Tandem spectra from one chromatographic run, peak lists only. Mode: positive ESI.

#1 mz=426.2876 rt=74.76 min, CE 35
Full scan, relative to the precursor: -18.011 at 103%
weak [≤ 10 %]: 263.1748, 336.9992, 366.2589, 380.3936, 408.8440 | medium [10–30 %]: 123.1507, 159.0197, 167.0125, 269.0034, 290.9769, 327.3911, 329.9980, 332.4141, 395.1297, 411.0887 | strong [> 30 %]: 322.3749, 336.1002, 407.4081, 408.1931

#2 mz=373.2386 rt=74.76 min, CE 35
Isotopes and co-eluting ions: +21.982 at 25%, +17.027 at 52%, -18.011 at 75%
weak [≤ 10 %]: 160.8626, 206.9676, 213.8837, 279.0467, 308.8870, 331.2507, 337.0362, 343.0136 | medium [10–30 %]: 147.0038, 172.1760, 211.2250, 239.2337, 241.9438, 253.1142, 255.2117, 272.9152, 276.9639, 306.3462, 318.9393, 341.8933 | strong [> 30 %]: 283.0583, 355.1426

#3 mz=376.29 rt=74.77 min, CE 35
weak [≤ 10 %]: 180.2109, 227.0068, 237.2051, 263.0355, 338.7084, 345.1808 | medium [10–30 %]: 159.0735, 228.8573, 253.1382, 313.0175, 327.0809, 359.4035 | strong [> 30 %]: 212.9172, 341.3742

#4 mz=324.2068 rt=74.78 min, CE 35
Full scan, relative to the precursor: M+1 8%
weak [≤ 10 %]: 212.1384, 306.0124 | strong [> 30 %]: 268.2436

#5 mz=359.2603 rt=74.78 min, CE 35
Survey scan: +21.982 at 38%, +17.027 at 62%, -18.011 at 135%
weak [≤ 10 %]: 127.0245, 134.9042, 145.0017, 149.0414, 179.1414, 197.0482, 207.9945, 226.1941, 227.0918, 251.1404, 265.3052, 269.2953, 309.9231, 318.1070, 323.4016 | strong [> 30 %]: 341.3506

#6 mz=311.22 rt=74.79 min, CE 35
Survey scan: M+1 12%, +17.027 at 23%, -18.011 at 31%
weak [≤ 10 %]: 123.0983, 135.0366, 138.0897, 149.0489, 155.0948, 157.0343, 175.1870, 185.0340, 188.9781, 201.0520, 207.2662, 217.2074, 221.2286, 226.1024, 226.9770, 228.9451, 237.1032, 250.7408, 253.1527, 264.9860, 275.2652, 293.9866 | medium [10–30 %]: 255.1590 | strong [> 30 %]: 293.1859

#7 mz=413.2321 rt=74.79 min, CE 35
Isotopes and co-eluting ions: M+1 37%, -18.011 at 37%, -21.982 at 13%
weak [≤ 10 %]: 172.9602, 185.0637, 205.9870, 206.8089, 211.8926, 219.1294, 219.9596, 225.8846, 235.1948, 240.1420, 241.2728, 280.9380, 283.0778, 285.2183, 297.3196, 301.0856, 311.3524, 322.2734, 325.0414, 377.2107, 386.3289, 394.3235, 395.9818 | medium [10–30 %]: 251.0923, 270.3002, 271.0748, 319.1844 | strong [> 30 %]: 395.3757

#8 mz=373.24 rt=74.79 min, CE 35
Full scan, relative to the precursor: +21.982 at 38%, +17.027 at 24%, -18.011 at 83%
weak [≤ 10 %]: 142.8486, 161.1896, 173.0639, 187.1296, 214.7860, 229.1635, 235.1186, 243.0235, 251.2191, 255.2641, 256.2385, 257.1390, 273.2352, 311.2853, 324.1538, 332.2301, 336.1095, 339.1886, 342.3988, 356.2295, 364.3453 | medium [10–30 %]: 199.0056, 279.2985, 281.3294, 283.2143, 309.1745, 337.2715 | strong [> 30 %]: 355.3261

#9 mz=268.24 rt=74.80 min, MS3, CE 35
weak [≤ 10 %]: 166.0146, 252.1067 | strong [> 30 %]: 212.1076

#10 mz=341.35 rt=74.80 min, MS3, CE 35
weak [≤ 10 %]: 133.1233, 157.2142, 158.9059, 163.0029, 172.0699, 187.0652, 191.8175, 201.0880, 212.9811, 214.9833, 221.4378, 227.3793, 251.1534, 264.1566, 271.1831, 273.1587, 277.1085, 284.9797, 287.4153, 297.1294, 312.8605 | medium [10–30 %]: 173.0182, 233.2413, 247.3268 | strong [> 30 %]: 323.3219

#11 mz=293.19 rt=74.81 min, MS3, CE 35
weak [≤ 10 %]: 95.0733, 107.0266, 123.0238, 141.0763, 154.8801, 159.1747, 173.3477, 175.2338, 181.0954, 189.0984, 190.9380, 195.3829, 207.0422, 210.0762, 211.0464, 215.3142, 229.6189, 237.6106, 247.2206, 251.3521, 256.9217, 276.3917 | medium [10–30 %]: 168.8978, 192.6770, 235.2143, 265.2059 | strong [> 30 %]: 236.9861, 275.1899

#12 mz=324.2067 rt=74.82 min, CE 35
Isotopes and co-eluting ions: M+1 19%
weak [≤ 10 %]: 212.0227, 270.1078, 306.1333 | strong [> 30 %]: 268.1569

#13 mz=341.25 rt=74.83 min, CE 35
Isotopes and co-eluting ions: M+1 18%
weak [≤ 10 %]: 121.0186, 123.1505, 146.9644, 149.1416, 151.0980, 160.9729, 187.2137, 231.1475, 247.2572, 260.9857, 263.1479, 281.3463, 283.1909, 287.3588, 295.2372, 305.1325, 313.3307 | strong [> 30 %]: 323.2556

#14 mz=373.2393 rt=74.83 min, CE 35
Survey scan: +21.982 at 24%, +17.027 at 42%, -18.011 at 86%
weak [≤ 10 %]: 171.1878, 173.1136, 197.1652, 199.1601, 228.9232, 243.0480, 246.1306, 260.0653, 283.3035, 297.2883, 299.3414, 310.8311, 313.1531, 315.2323, 319.2693, 323.1614, 324.0615, 330.0161, 338.8369, 358.0611, 364.2877 | medium [10–30 %]: 265.1978, 279.2531, 281.3271, 327.2971, 355.7368 | strong [> 30 %]: 337.2324, 355.1201

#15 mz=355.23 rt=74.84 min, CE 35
weak [≤ 10 %]: 122.9856, 151.0427, 156.8939, 174.9041, 185.1118, 189.1432, 211.1525, 229.0712, 238.1848, 255.2728, 274.0932, 319.2646, 327.2508 | medium [10–30 %]: 336.7367 | strong [> 30 %]: 313.7697, 337.3654

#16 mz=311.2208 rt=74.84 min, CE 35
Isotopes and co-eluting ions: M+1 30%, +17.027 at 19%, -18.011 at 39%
weak [≤ 10 %]: 136.9583, 151.1197, 153.0248, 155.0208, 156.9981, 193.1367, 195.0344, 197.1184, 209.1930, 213.1112, 227.2812, 233.0554, 237.1838, 239.2424, 251.2977, 253.0746, 255.1318, 269.1266, 283.0468, 302.1391 | medium [10–30 %]: 275.2390 | strong [> 30 %]: 293.2294

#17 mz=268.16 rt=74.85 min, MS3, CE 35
weak [≤ 10 %]: 148.9844, 224.0881 | medium [10–30 %]: 252.0224 | strong [> 30 %]: 212.1062

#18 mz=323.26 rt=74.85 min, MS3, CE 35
weak [≤ 10 %]: 128.9365, 143.2321, 148.9667, 198.9818, 208.7696, 211.0492, 267.1446, 277.5006, 281.1924 | medium [10–30 %]: 109.1309, 123.2661, 135.0771, 141.2206, 163.0730, 169.1359, 170.9642, 177.3356, 181.2183, 191.0995, 233.0143, 247.0235, 269.4848 | strong [> 30 %]: 130.9789, 183.0118, 197.3268, 245.3613, 287.2516, 305.2604

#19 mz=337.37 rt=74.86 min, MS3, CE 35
weak [≤ 10 %]: 96.9740, 117.0659, 129.1076, 132.6989, 145.3154, 155.0004, 172.8029, 177.2593, 198.3752, 211.0900, 219.3970, 227.2107, 237.0883, 243.4037, 267.3345 | medium [10–30 %]: 161.0670, 180.9401, 183.0376, 194.9747, 202.8802, 208.8167, 225.1543, 229.2187, 251.3218, 279.3823, 301.3309, 309.3472 | strong [> 30 %]: 319.3044

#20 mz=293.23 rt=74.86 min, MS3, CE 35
weak [≤ 10 %]: 94.8990, 123.1880, 137.1205, 151.2185, 155.0852, 157.0924, 163.1004, 177.0230, 182.9366, 189.0919, 192.9900, 210.8896, 221.1833, 223.3395, 233.9761, 247.3974, 248.0697, 263.3618, 265.1902 | medium [10–30 %]: 209.1465, 233.1803, 235.2379, 257.0809 | strong [> 30 %]: 237.1250, 275.2783

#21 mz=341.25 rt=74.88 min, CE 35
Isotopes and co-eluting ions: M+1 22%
weak [≤ 10 %]: 122.9068, 124.9109, 169.2120, 187.1002, 216.7842, 229.2226, 231.2425, 233.2547, 245.0593, 247.2508, 257.2687, 263.2560, 299.1863, 305.3123 | strong [> 30 %]: 323.3024

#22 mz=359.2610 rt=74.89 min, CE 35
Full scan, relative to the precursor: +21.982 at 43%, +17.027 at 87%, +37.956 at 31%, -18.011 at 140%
weak [≤ 10 %]: 147.1138, 187.2005, 195.1171, 213.8358, 230.2337, 248.1640, 268.9557, 271.1212, 274.2995, 285.0424, 290.9370, 295.0397, 310.1263, 313.3026, 317.8290, 323.0899, 342.2518 | medium [10–30 %]: 251.3019, 265.2025 | strong [> 30 %]: 341.2150

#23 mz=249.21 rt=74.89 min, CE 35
weak [≤ 10 %]: 108.8943, 116.9626, 132.8902, 135.0037, 189.0871, 193.1990, 203.1696, 205.0766, 213.1399, 221.0268 | medium [10–30 %]: 174.9941 | strong [> 30 %]: 172.9650, 231.0807

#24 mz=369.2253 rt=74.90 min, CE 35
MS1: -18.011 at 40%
weak [≤ 10 %]: 136.8718, 143.1241, 165.1388, 177.1508, 194.9150, 205.1230, 221.0774, 255.2688, 282.2452, 285.1284, 297.3438 | medium [10–30 %]: 238.9118, 291.2673, 295.1841, 306.2366, 309.2231, 311.1499, 327.1561, 328.2170, 333.1919 | strong [> 30 %]: 267.2654, 351.2613

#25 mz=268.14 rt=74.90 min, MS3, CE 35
weak [≤ 10 %]: 184.1949, 252.2663 | strong [> 30 %]: 212.0681

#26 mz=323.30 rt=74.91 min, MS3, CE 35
weak [≤ 10 %]: 102.9810, 131.3039, 133.1485, 134.8659, 140.9550, 148.9934, 153.3067, 164.9595, 166.8954, 190.9621, 193.0952, 205.1377, 209.1411, 215.0818, 217.2486, 239.1465, 249.7189, 261.0832, 277.0583 | medium [10–30 %]: 169.1485, 245.2560, 247.2610, 267.0501, 279.2979, 281.3359, 307.2286 | strong [> 30 %]: 183.0965, 305.3589

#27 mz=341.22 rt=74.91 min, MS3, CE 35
weak [≤ 10 %]: 144.9788, 149.0545, 170.9289, 173.3293, 201.1484, 217.1819, 219.0531, 223.2861, 249.2270, 297.0032, 299.4213, 305.2817 | medium [10–30 %]: 164.8918, 191.3053, 233.5974, 247.1675, 251.3602, 281.4369, 285.0304, 311.3790 | strong [> 30 %]: 323.2982

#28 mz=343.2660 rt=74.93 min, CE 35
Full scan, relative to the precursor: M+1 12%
weak [≤ 10 %]: 247.2701, 307.2375, 326.2744 | strong [> 30 %]: 325.3361

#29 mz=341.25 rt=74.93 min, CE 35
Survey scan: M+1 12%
weak [≤ 10 %]: 120.8892, 135.1409, 172.9961, 202.9942, 245.1760, 247.2082, 263.1628, 269.1208, 277.2288, 297.2631, 305.2658, 324.0305 | strong [> 30 %]: 323.2547

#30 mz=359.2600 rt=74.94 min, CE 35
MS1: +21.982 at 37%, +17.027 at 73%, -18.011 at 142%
weak [≤ 10 %]: 131.0600, 174.1380, 229.1925, 233.2408, 247.2971, 255.3088, 271.3062, 274.2352, 285.1607, 299.2932, 304.3779, 309.8525, 313.0489, 323.2337, 331.9172, 342.2416, 345.2931 | medium [10–30 %]: 251.1647 | strong [> 30 %]: 341.2931

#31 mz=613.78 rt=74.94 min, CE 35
strong [> 30 %]: 323.1680, 357.0868, 399.2830, 475.1838, 483.4005, 550.1883, 590.6092, 595.5338

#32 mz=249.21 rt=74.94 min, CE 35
weak [≤ 10 %]: 79.0616, 95.9842, 98.0349, 116.8974, 132.9938, 136.9665, 144.8830, 148.1330, 161.0249, 165.1122, 189.0483, 191.0968, 203.1605, 204.9589, 207.2062, 212.9143, 219.1032, 222.2158, 229.2830, 232.1623, 240.0276 | medium [10–30 %]: 114.9191, 174.9642 | strong [> 30 %]: 172.9361, 231.1194

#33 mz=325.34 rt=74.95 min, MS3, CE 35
weak [≤ 10 %]: 108.9130, 123.0778, 128.9667, 135.2070, 142.7696, 145.0019, 146.8351, 157.2084, 169.0819, 173.0818, 182.9976, 185.0622, 187.2375, 197.1303, 198.9345, 215.0699, 219.1474, 223.2830, 227.4503, 237.1595, 249.1251, 265.4434, 269.1624, 289.3843 | medium [10–30 %]: 225.2967, 251.1133 | strong [> 30 %]: 247.2923, 307.3547

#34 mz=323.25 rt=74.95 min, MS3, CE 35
weak [≤ 10 %]: 107.0078, 108.9993, 123.0984, 132.8550, 148.9291, 170.9795, 184.9095, 191.2071, 205.1793, 209.1036, 213.1786, 217.0670, 227.4960, 267.1826, 277.1112, 281.3870 | medium [10–30 %]: 121.0043, 131.0080, 155.0226, 169.0580, 197.1448, 245.3366, 263.0289, 287.2537, 295.2513 | strong [> 30 %]: 183.1109, 247.2310, 305.2968

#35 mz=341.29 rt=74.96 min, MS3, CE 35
weak [≤ 10 %]: 107.0510, 123.1930, 131.1168, 132.8971, 135.0319, 141.0106, 152.9462, 159.0267, 174.9418, 187.2597, 211.0291, 217.0219, 226.9211, 228.9065, 239.1720, 241.1682, 247.4287, 251.4192, 281.4566, 285.0644, 295.1859, 334.8378 | medium [10–30 %]: 139.1460, 148.9914, 233.3253, 297.3479, 313.0546 | strong [> 30 %]: 323.2608

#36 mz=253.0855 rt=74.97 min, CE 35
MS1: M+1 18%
weak [≤ 10 %]: 105.0151, 114.9192, 125.1244, 129.0210, 141.0767, 147.0794, 152.0412, 154.9026, 166.2032, 169.0553, 170.1237, 174.9337, 179.0379, 182.1461, 182.9335, 185.0865, 190.1380, 214.1634, 225.9042, 239.0506, 251.2058 | medium [10–30 %]: 171.0668, 195.0876, 217.1990, 225.2047, 238.1265 | strong [> 30 %]: 150.9868, 235.1176

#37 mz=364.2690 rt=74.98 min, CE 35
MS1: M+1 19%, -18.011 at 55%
weak [≤ 10 %]: 113.0912, 135.0755, 148.9824, 155.1611, 158.9138, 177.0566, 186.9244, 190.1989, 238.2111, 241.2354, 274.1949, 313.3523, 318.7658, 329.3698, 333.0683 | medium [10–30 %]: 121.0843, 165.1263, 197.0244, 203.0185, 209.1117, 237.2259, 258.7344, 279.0077, 305.1849, 328.3415, 355.1329 | strong [> 30 %]: 346.1508, 347.2342

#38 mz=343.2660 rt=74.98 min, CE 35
weak [≤ 10 %]: 211.1022, 294.0942, 307.3727, 312.1962 | strong [> 30 %]: 325.2534

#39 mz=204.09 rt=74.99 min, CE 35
weak [≤ 10 %]: 84.9479, 96.9678, 110.0606, 126.9771, 145.0295, 162.0770, 162.9778, 173.8091, 187.0140 | medium [10–30 %]: 95.9447, 149.9400, 155.9865 | strong [> 30 %]: 113.9085, 125.9770, 137.9819, 143.9732, 167.9987, 186.1160

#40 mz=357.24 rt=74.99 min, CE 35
weak [≤ 10 %]: 167.0797, 189.1645, 197.0846, 213.0837, 217.0719, 227.1665, 237.1917, 241.2077, 263.1620, 275.2823, 283.2969, 286.1839, 297.2993, 308.0501, 311.1007, 315.8459, 321.2560, 326.2113, 329.2280, 338.7390, 340.3872, 349.2396 | medium [10–30 %]: 245.2422 | strong [> 30 %]: 339.3551

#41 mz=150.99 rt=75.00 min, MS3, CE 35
strong [> 30 %]: 107.0974, 132.9456

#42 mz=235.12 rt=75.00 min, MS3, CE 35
medium [10–30 %]: 160.9236, 175.0373 | strong [> 30 %]: 135.1922, 144.6350, 206.8016, 217.2546

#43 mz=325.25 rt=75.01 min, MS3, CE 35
weak [≤ 10 %]: 123.1263, 124.7882, 128.8938, 131.0010, 136.8749, 148.9773, 151.1555, 159.1837, 164.6936, 168.9908, 171.1401, 185.1187, 197.1747, 211.1508, 215.3054, 223.0611, 243.2182, 249.3806, 251.1943, 269.4116, 279.2762, 283.1192, 289.1176, 297.3238 | medium [10–30 %]: 143.1153, 225.2071 | strong [> 30 %]: 247.2626, 307.1540

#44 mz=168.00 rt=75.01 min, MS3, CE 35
weak [≤ 10 %]: 99.1818, 127.0835 | medium [10–30 %]: 121.9325, 137.9787 | strong [> 30 %]: 109.9811, 126.0022, 149.9855

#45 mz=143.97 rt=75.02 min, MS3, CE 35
weak [≤ 10 %]: 83.7442 | strong [> 30 %]: 126.0169

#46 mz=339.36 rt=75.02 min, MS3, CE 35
weak [≤ 10 %]: 104.7903, 111.0369, 118.8679, 130.9408, 134.9257, 151.2431, 161.0652, 163.2487, 171.2104, 175.2403, 179.2933, 183.0410, 185.1737, 187.2302, 193.1288, 211.1858, 213.2596, 219.3492, 223.0308, 233.1530, 245.2689, 267.0209, 271.2885, 283.1877, 303.3712 | medium [10–30 %]: 297.3644, 311.2299 | strong [> 30 %]: 321.3165

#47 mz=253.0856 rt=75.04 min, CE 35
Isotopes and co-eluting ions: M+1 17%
weak [≤ 10 %]: 108.9711, 119.1428, 123.0555, 129.0175, 129.8722, 147.0269, 152.0472, 155.1689, 161.2060, 163.1117, 169.1422, 175.0732, 180.0451, 185.1960, 191.2377, 193.2072, 197.2201, 199.2295, 207.0088, 208.8466, 224.1273, 250.9674 | medium [10–30 %]: 211.0711, 217.0764, 225.1244, 238.0633 | strong [> 30 %]: 151.0300, 235.1177

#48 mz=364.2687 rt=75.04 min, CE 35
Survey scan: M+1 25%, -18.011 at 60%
weak [≤ 10 %]: 105.0824, 113.0776, 119.1475, 123.0414, 127.0251, 133.0920, 144.8601, 162.1701, 162.9718, 185.2031, 203.0563, 230.1210, 235.2889, 237.2238, 259.0995, 295.2510, 304.2240, 306.9673, 332.2930, 333.0387 | medium [10–30 %]: 149.0116, 201.1018, 277.1283, 305.0726, 314.8731, 328.8651 | strong [> 30 %]: 346.2221, 347.2247

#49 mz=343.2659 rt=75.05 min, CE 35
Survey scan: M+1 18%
weak [≤ 10 %]: 247.0701, 257.1518, 259.1558, 307.3091, 326.2198 | strong [> 30 %]: 325.3389

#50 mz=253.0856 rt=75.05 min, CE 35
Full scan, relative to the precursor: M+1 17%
weak [≤ 10 %]: 146.9982, 226.0805 | medium [10–30 %]: 97.0566, 128.9156, 133.1195, 161.1670, 172.2079, 195.1513, 225.1762, 239.1492 | strong [> 30 %]: 150.8431, 151.9029, 168.1125, 235.2586

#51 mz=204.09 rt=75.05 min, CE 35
weak [≤ 10 %]: 84.0888, 85.0864, 93.9313, 96.9799, 107.9551, 110.0452, 121.8394, 127.0114, 144.8807, 150.1104, 161.9911, 173.9840, 175.0185, 187.1512 | medium [10–30 %]: 95.8783, 137.9798, 155.9958 | strong [> 30 %]: 113.9750, 126.0266, 143.9212, 168.0028, 186.1124

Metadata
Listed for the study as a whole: food metagenome, blank sample
Mass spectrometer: LTQ-FT (Thermo Fisher Scientific)
Sample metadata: organism: food metagenome; food: Lactic acid bacteria beverages
Project: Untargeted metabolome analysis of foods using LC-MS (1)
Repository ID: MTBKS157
